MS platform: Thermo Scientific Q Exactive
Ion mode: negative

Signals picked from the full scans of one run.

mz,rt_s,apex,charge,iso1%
154.062,1030,1.8e6,1,7
172.958,1030,1.2e6,-,-
384.951,1030,1.2e6,-,-
154.947,1030,6.9e5,-,-
360.990,1031,3.2e6,1,9
426.961,1031,2.1e6,-,-
466.954,1031,1.1e6,1,10
310.935,1031,7.7e5,-,-
450.922,1031,6.9e5,-,-
474.941,1031,5.9e5,-,-
392.938,1031,5.9e5,-,-
352.946,1031,2.1e6,1,8
532.925,1031,5.7e5,-,-
434.949,1032,2.0e6,-,-
286.974,1032,5.1e6,1,5
508.964,1032,1.8e6,1,12
672.971,1032,9.9e5,-,-
548.957,1032,6.9e5,-,-
556.944,1032,6.4e5,-,-
630.960,1032,5.9e5,-,-
100.010,1032,4.9e5,-,-
140.963,1033,7.6e6,-,-
320.997,1033,3.8e6,-,-
403.000,1033,2.9e6,-,-
442.993,1033,1.8e6,1,13
89.024,1033,1.1e6,-,-
614.929,1033,5.1e5,-,-
222.914,1033,8.2e5,-,-
304.853,1033,5.1e5,-,-
141.070,1035,6.5e6,-,-
524.995,1035,7.6e5,-,-
106.041,1035,5.8e5,-,-
494.970,1035,5.3e5,-,-
122.022,1035,7.8e5,-,-
622.916,1035,5.1e5,-,-
142.996,1036,2.2e6,-,-
754.974,1036,7.3e5,-,-
141.070,1037,8.3e6,-,-
590.967,1037,1.4e6,-,-
223.126,1037,9.5e5,-,-
463.969,1037,6.8e5,-,-
127.996,1037,1.1e6,-,-
598.955,1038,2.7e6,-,-
140.963,1039,9.1e6,1,5
638.947,1039,9.0e5,-,-
304.852,1039,8.6e5,-,-
576.973,1039,7.8e5,-,-
475.950,1039,4.8e5,-,-
143.991,1039,2.0e6,-,-
222.913,1039,1.1e6,-,-
181.009,1040,2.5e7,-,-
119.017,1040,5.3e6,1,4
704.919,1040,6.9e5,-,-
140.964,1040,8.6e6,-,-
450.980,1040,4.2e6,1,10
485.003,1040,2.0e6,-,-
692.939,1040,4.6e5,-,-
483.966,1041,6.3e5,2,33
594.961,1041,4.9e5,-,-
582.980,1041,4.8e5,-,-
179.038,1041,3.0e6,1,7
223.127,1041,1.2e6,-,-
141.070,1042,9.6e6,-,-
305.193,1042,1.0e6,-,-
494.995,1043,4.9e5,-,-
140.963,1044,1.0e7,1,4
554.490,1044,5.9e5,-,-
127.001,1044,4.3e6,-,-
222.915,1044,1.3e6,-,-
557.953,1044,8.4e5,-,-
141.070,1045,1.0e7,-,-
182.013,1045,1.2e6,-,-
223.126,1045,1.3e6,-,-
142.012,1045,5.1e5,-,-
505.473,1045,5.0e5,-,-
304.854,1046,1.3e6,-,-
140.999,1047,6.6e5,-,-
822.982,1048,8.8e5,1,25
587.476,1048,8.3e5,2,46
386.786,1048,8.0e5,-,-
763.965,1048,4.8e5,-,-
575.997,1048,2.6e6,1,21
510.025,1048,1.5e6,-,-
565.969,1048,1.4e6,-,-
127.996,1048,1.3e6,-,-
387.268,1048,1.1e6,-,-
647.972,1048,1.0e6,-,-
524.967,1048,9.4e5,-,-
142.074,1048,5.7e5,-,-
774.941,1048,5.2e5,-,-
469.351,1048,5.1e5,-,-
532.983,1049,4.2e6,-,-
591.025,1049,3.0e6,-,-
545.972,1049,2.3e6,-,-
658.001,1049,2.2e6,-,-
364.961,1049,2.1e6,-,-
411.991,1049,1.8e6,1,34
504.971,1049,1.7e6,-,-
658.976,1049,1.6e6,-,-
710.480,1049,1.2e6,-,-
